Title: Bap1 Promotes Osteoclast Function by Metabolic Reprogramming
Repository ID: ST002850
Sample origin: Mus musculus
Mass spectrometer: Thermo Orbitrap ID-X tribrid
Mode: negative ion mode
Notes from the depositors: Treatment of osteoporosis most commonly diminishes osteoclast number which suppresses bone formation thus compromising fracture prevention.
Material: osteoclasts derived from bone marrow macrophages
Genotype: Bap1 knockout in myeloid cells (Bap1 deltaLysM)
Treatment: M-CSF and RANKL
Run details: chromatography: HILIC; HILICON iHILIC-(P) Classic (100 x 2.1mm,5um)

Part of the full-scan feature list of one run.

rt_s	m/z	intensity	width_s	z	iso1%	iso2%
346	141.021	4.8e3	19	-	-	-
346	172.958	4.8e3	10	-	-	-
346	170.997	4.7e3	7	-	-	-
346	125.036	4.4e3	12	-	-	-
346	199.170	4.3e3	7	-	-	-
346	245.033	3.6e3	7	-	-	-
348	83.025	3.1e4	17	-	-	-
348	194.906	2.4e4	7	-	-	-
348	493.107	2.4e4	7	-	-	-
348	134.894	1.3e4	7	-	-	-
348	271.061	9.2e3	7	-	-	-
348	431.091	8.0e3	10	-	-	-
348	173.003	7.4e3	9	-	-	-
348	324.105	6.4e3	10	-	-	-
348	107.025	3.1e3	17	-	-	-
348	140.035	2.6e3	19	-	-	-
348	144.046	2.2e3	7	-	-	-
350	168.028	3.6e4	12	-	-	-
350	152.002	1.9e4	7	-	-	-
350	136.892	1.8e4	10	-	-	-
350	257.078	1.6e4	7	-	-	-
350	245.971	1.2e4	7	-	-	-
350	99.926	7.6e3	10	-	-	-
350	135.895	5.4e3	12	-	-	-
350	117.929	4.4e3	10	-	-	-
350	307.074	2.4e3	15	-	-	-
350	143.108	2.3e3	7	-	-	-
351	188.056	3.4e4	10	-	-	-
351	152.534	2.7e4	12	2	12	-
351	315.082	1.9e4	9	-	-	-
351	183.971	1.1e4	9	-	-	-
351	272.089	6.5e3	15	-	-	-
351	201.981	4.7e3	7	-	-	-
351	357.134	2.3e3	12	-	-	-
353	88.042	2.1e4	12	-	-	-
353	98.025	2.1e4	10	-	-	-
353	147.043	1.8e4	12	-	-	-
353	87.009	1.5e4	39	-	-	-
353	146.051	1.4e4	12	-	-	-
353	137.036	5.0e3	17	-	-	-
353	299.097	4.3e3	12	-	-	-
353	128.031	2.2e3	9	-	-	-
353	328.058	1.5e3	19	-	-	-
355	131.059	1.8e4	10	-	-	-
355	408.186	1.8e4	9	-	-	-
355	381.109	1.3e4	12	-	-	-
355	670.328	1.2e4	9	-	-	-
355	93.046	9.6e3	15	-	-	-
355	277.116	7.7e3	7	-	-	-
355	603.162	5.9e3	9	-	-	-
355	563.182	5.5e3	7	-	-	-
355	411.167	5.0e3	12	-	-	-
355	796.348	4.6e3	9	-	-	-
355	275.089	3.7e3	10	-	-	-
355	664.122	2.9e3	9	-	-	-
355	111.009	2.1e3	41	-	-	-
357	404.151	3.5e4	9	1	21	-
357	316.117	3.1e4	10	1	13	-
357	665.291	2.9e4	9	-	-	-
357	665.282	2.2e4	7	1	41	-
357	261.132	1.8e4	9	-	-	-
357	181.027	1.7e4	12	-	-	-
357	226.049	1.7e4	10	-	-	-
357	381.112	1.3e4	10	-	-	-
357	316.040	1.2e4	12	-	-	-
357	151.018	1.1e4	5	-	-	-
357	166.039	9.6e3	10	-	-	-
357	633.090	9.1e3	12	-	-	-
357	660.255	8.9e3	9	-	-	-
357	125.001	8.4e3	10	-	-	-
357	796.363	7.9e3	7	-	-	-
357	644.271	7.7e3	7	-	-	-
357	660.247	7.5e3	7	-	-	-
357	791.327	7.2e3	7	-	-	-
357	428.108	6.9e3	7	-	-	-
357	442.124	6.5e3	9	-	-	-
357	694.253	6.0e3	7	-	-	-
357	627.257	5.8e3	7	-	-	-
357	167.011	5.5e3	10	-	-	-
357	563.175	4.4e3	9	-	-	-
357	283.114	4.4e3	7	-	-	-
357	89.037	4.1e3	9	-	-	-
357	392.202	3.9e3	9	-	-	-
357	411.162	3.8e3	9	-	-	-
357	513.202	3.8e3	7	-	-	-
357	110.072	3.7e3	17	-	-	-
357	155.059	2.6e3	9	-	-	-
357	136.052	2.5e3	42	-	-	-
357	100.004	2.3e3	26	-	-	-
357	146.061	2.1e3	10	-	-	-
358	112.052	4.4e4	15	1	5	-
358	93.010	3.2e4	19	-	-	-
358	365.114	2.7e4	10	-	-	-
358	299.102	2.2e4	10	-	-	-
358	96.978	1.2e4	30	-	-	-
358	302.102	1.1e4	10	-	-	-
358	292.073	1.1e4	9	-	-	-
358	558.321	9.9e3	10	1	43	-
358	231.062	6.3e3	9	-	-	-
358	239.082	5.0e3	9	-	-	-
358	152.044	4.9e3	15	-	-	-
358	93.019	4.1e3	26	-	-	-
358	88.043	3.3e3	14	-	-	-
358	99.045	3.0e3	49	-	-	-
358	170.082	2.1e3	16	-	-	-
360	174.040	3.9e4	7	-	-	-
360	83.025	2.8e4	7	-	-	-
360	558.328	1.5e4	9	1	25	-
360	261.073	1.1e4	7	-	-	-
360	243.062	6.7e3	9	-	-	-
360	241.073	6.3e3	9	-	-	-
360	323.029	5.8e3	10	-	-	-
360	274.105	3.7e3	9	-	-	-
360	110.036	3.0e3	20	-	-	-
360	294.069	2.9e3	9	-	-	-
362	89.025	3.4e4	14	-	-	-
362	95.980	1.9e4	14	-	-	-
362	403.556	1.4e4	9	-	-	-
362	808.124	1.1e4	5	-	-	-
362	245.087	9.9e3	9	-	-	-
362	114.936	8.9e3	48	-	-	-
362	309.040	6.3e3	9	-	-	-
362	213.017	5.9e3	9	-	-	-
362	808.111	5.4e3	14	-	-	-
362	254.698	4.0e3	5	-	-	-
362	133.051	2.6e3	9	-	-	-
362	118.030	2.0e3	36	-	-	-
362	243.099	1.8e3	11	-	-	-
363	98.025	2.8e4	12	-	-	-
363	389.134	1.7e4	9	-	-	-
363	324.051	7.3e3	9	-	-	-
363	185.057	4.3e3	11	-	-	-
363	141.067	3.8e3	17	-	-	-
363	178.018	3.5e3	9	-	-	-
363	203.068	3.3e3	9	-	-	-
363	568.305	3.1e3	11	-	-	-
363	143.071	2.7e3	43	-	-	-
365	247.094	4.6e4	11	1	7	-
365	130.051	2.3e4	12	1	9	21
365	114.020	1.3e4	7	-	-	-
365	568.314	5.8e3	9	-	-	-
365	176.045	4.7e3	14	-	-	-
365	402.165	4.6e3	7	-	-	-
365	175.038	3.4e3	12	-	-	-
365	156.030	3.0e3	14	-	-	-
365	409.232	2.0e3	12	-	-	-
365	134.866	1.8e3	34	-	-	-
367	287.050	1.5e4	11	-	-	-
367	174.045	5.0e3	9	-	-	-
367	793.177	4.9e3	7	-	-	-
367	99.009	2.9e3	16	-	-	-
367	793.163	2.9e3	9	-	-	-
367	129.092	1.7e3	30	-	-	-
369	795.146	3.8e4	9	1	30	-
369	795.132	3.6e4	9	1	32	-
369	132.034	2.2e4	11	-	-	-
369	131.035	2.0e4	11	1	13	-
369	115.004	1.9e4	11	-	-	-
369	154.012	1.7e4	14	-	-	-
369	113.036	1.7e4	18	-	-	-
369	167.997	1.2e4	11	-	-	-
369	133.027	1.1e4	11	-	-	-
369	145.065	9.1e3	9	-	-	-
369	196.073	5.9e3	9	-	-	-
369	132.036	4.5e3	9	-	-	-
369	300.082	4.0e3	11	-	-	-
369	132.038	3.2e3	11	-	-	-
369	224.024	3.1e3	12	-	-	-
369	101.072	2.5e3	9	-	-	-
369	169.986	2.2e3	14	-	-	-
369	143.108	2.2e3	41	-	-	-
371	123.902	3.1e4	11	-	-	-
371	272.055	1.9e4	9	-	-	-
371	273.039	1.4e4	11	-	-	-
371	808.163	1.4e4	9	1	26	-
371	808.178	1.3e4	9	1	33	-
371	167.044	1.1e4	12	-	-	-
371	132.035	8.9e3	9	-	-	-
371	146.028	8.7e3	18	-	-	-
371	160.061	7.4e3	12	-	-	-
371	146.059	7.3e3	11	-	-	-
371	280.050	7.2e3	14	-	-	-
371	343.125	3.7e3	7	-	-	-
371	73.679	3.6e3	7	-	-	-
371	698.073	3.2e3	7	-	-	-
371	625.346	2.9e3	11	-	-	-
371	175.025	2.7e3	14	-	-	-
371	698.083	2.7e3	9	-	-	-
371	73.680	2.0e3	7	-	-	-
371	355.566	1.9e3	12	-	-	-
371	113.989	1.9e3	32	-	-	-
372	474.148	2.9e4	9	1	23	-
372	121.041	2.4e4	29	-	-	-
372	304.115	2.0e4	11	1	9	-
372	73.568	1.5e4	12	-	-	-
372	487.177	7.2e3	9	-	-	-
372	73.568	6.7e3	12	-	-	-
372	401.131	6.5e3	11	-	-	-
372	130.931	6.5e3	23	-	-	-
372	217.083	6.1e3	14	-	-	-
